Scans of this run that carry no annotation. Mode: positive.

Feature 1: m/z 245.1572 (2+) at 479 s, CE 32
[236.1516, 100.0]
[183.9117, 52.3]
[120.0803, 37.8]
[70.0652, 34.1]
[217.9579, 30.2]
[236.6566, 27.5]
[114.1044, 27.0]
[198.9732, 25.9]
[213.9624, 24.1]
[105.0353, 21.6]
[218.8730, 20.8]
[199.9461, 20.5]
[231.0515, 20.3]
[227.1481, 19.3]
[214.1607, 18.9]
[260.2039, 17.9]
[175.1225, 16.7]
[220.8861, 15.4]

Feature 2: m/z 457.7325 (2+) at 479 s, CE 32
[72.0808, 100.0]
[440.2104, 57.3]
[256.1334, 34.4]
[422.2003, 34.0]
[405.6984, 33.4]
[110.0717, 33.4]
[631.3364, 33.3]
[532.2657, 33.1]
[324.1243, 32.2]
[403.2362, 25.3]
[88.0394, 25.3]
[86.0230, 24.3]
[86.0967, 23.0]
[792.2441, 21.1]
[201.1222, 19.4]

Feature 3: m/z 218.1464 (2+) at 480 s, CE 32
[205.0120, 100.0]
[195.1442, 54.1]
[218.1440, 33.7]
[187.0023, 29.1]
[138.0912, 26.3]
[129.0912, 24.5]
[84.0813, 18.0]
[203.9716, 15.7]
[189.9912, 14.5]
[99.0799, 14.0]
[209.1410, 13.8]
[190.9956, 12.8]
[206.9773, 12.3]
[204.0163, 12.2]
[187.9741, 12.1]
[100.0832, 11.6]
[84.9596, 10.3]
[186.0069, 10.2]

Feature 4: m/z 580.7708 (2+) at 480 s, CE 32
[120.0810, 100.0]
[640.2843, 29.0]
[86.0963, 27.6]
[850.4037, 16.1]
[136.0761, 16.1]
[129.1027, 14.8]
[121.0842, 14.2]
[84.0443, 14.1]
[745.3437, 14.0]
[176.1081, 13.0]
[267.1341, 12.4]
[110.0715, 11.9]
[369.1703, 11.8]
[249.1226, 10.3]
[84.0806, 9.6]
[221.1272, 9.2]
[822.4207, 8.6]
[641.2817, 8.5]

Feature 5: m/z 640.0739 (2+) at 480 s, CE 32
[110.0715, 100.0]
[120.0810, 75.8]
[129.1025, 50.9]
[136.0757, 42.8]
[201.1234, 35.0]
[101.0712, 20.9]
[233.1652, 13.8]
[694.8506, 13.6]
[229.1203, 12.1]
[102.0551, 11.4]
[130.0512, 11.2]
[815.4055, 10.8]
[251.1499, 10.4]
[766.3940, 10.3]
[744.3829, 9.6]
[185.1651, 9.6]
[245.0772, 9.5]
[809.4243, 8.7]

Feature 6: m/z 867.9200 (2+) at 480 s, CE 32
[867.9154, 100.0]
[853.1046, 43.5]
[853.4421, 38.5]
[853.7759, 21.3]
[120.0811, 19.0]
[852.7710, 13.6]
[859.4352, 10.5]
[129.1027, 10.2]
[211.1797, 9.7]
[176.1083, 8.6]
[136.0772, 6.6]
[231.1134, 6.1]
[130.0506, 5.4]
[688.3156, 4.9]
[854.1135, 4.7]
[221.1312, 4.3]
[147.0764, 4.3]
[847.7748, 4.0]

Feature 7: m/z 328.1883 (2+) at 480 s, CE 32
[305.1868, 100.0]
[273.1765, 54.0]
[296.1811, 44.8]
[282.1836, 33.4]
[305.6877, 33.2]
[110.0717, 25.5]
[125.0961, 25.2]
[319.1819, 24.5]
[296.6758, 20.4]
[273.6787, 17.3]
[264.1744, 15.5]
[85.0284, 11.1]
[319.6853, 10.6]
[97.1014, 10.3]
[282.6851, 7.1]
[255.1713, 6.8]
[98.9841, 6.5]
[103.0546, 6.3]

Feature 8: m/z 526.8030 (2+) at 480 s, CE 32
[526.8035, 100.0]
[517.7980, 67.8]
[110.0718, 33.0]
[518.2958, 30.6]
[461.2558, 20.4]
[86.0966, 16.0]
[522.2669, 13.1]
[522.0134, 12.9]
[314.1833, 9.7]
[461.7508, 9.5]
[84.0448, 9.0]
[509.3299, 8.9]
[201.1252, 8.4]
[129.1022, 7.1]
[175.1179, 6.7]
[84.0806, 6.3]
[351.7016, 6.2]
[222.6572, 6.1]

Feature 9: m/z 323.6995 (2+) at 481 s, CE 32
[314.6946, 100.0]
[315.1969, 34.6]
[323.6975, 29.1]
[175.1192, 23.0]
[312.1776, 22.1]
[110.0712, 14.8]
[208.8845, 13.5]
[218.8688, 12.1]
[308.9345, 11.2]
[156.5929, 10.3]
[112.0870, 9.9]
[70.0651, 9.5]
[156.0778, 9.1]
[305.6931, 7.3]
[190.8742, 7.2]
[60.0559, 6.7]
[426.2777, 6.4]
[182.0818, 5.5]

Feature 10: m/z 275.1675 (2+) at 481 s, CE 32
[260.9018, 100.0]
[236.6452, 45.3]
[213.6423, 44.3]
[222.6479, 44.1]
[245.6500, 34.4]
[84.9603, 30.0]
[242.9314, 24.9]
[58.0900, 24.2]
[74.0578, 22.9]
[206.8896, 21.7]
[109.7526, 21.1]
[70.0668, 19.8]

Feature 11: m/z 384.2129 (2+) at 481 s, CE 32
[384.2105, 100.0]
[375.2097, 88.2]
[175.1193, 73.6]
[243.1064, 53.0]
[459.2169, 35.2]
[225.0888, 31.8]
[120.0822, 29.4]
[110.0722, 28.0]
[589.4930, 25.2]
[311.0877, 23.6]
[55.5797, 21.9]
[711.2200, 21.5]
[103.0323, 21.5]
[133.0677, 18.3]

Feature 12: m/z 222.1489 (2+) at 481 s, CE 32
[225.0430, 100.0]
[227.0216, 10.2]
[207.0341, 6.3]
[222.1496, 5.6]
[84.0809, 5.0]
[213.1446, 4.8]
[209.0102, 4.2]

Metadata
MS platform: Thermo Q Exactive HF-X Orbitrap
Study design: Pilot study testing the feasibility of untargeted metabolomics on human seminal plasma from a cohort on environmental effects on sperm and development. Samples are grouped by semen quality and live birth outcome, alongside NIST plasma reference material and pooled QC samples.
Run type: pooled QC
Sample: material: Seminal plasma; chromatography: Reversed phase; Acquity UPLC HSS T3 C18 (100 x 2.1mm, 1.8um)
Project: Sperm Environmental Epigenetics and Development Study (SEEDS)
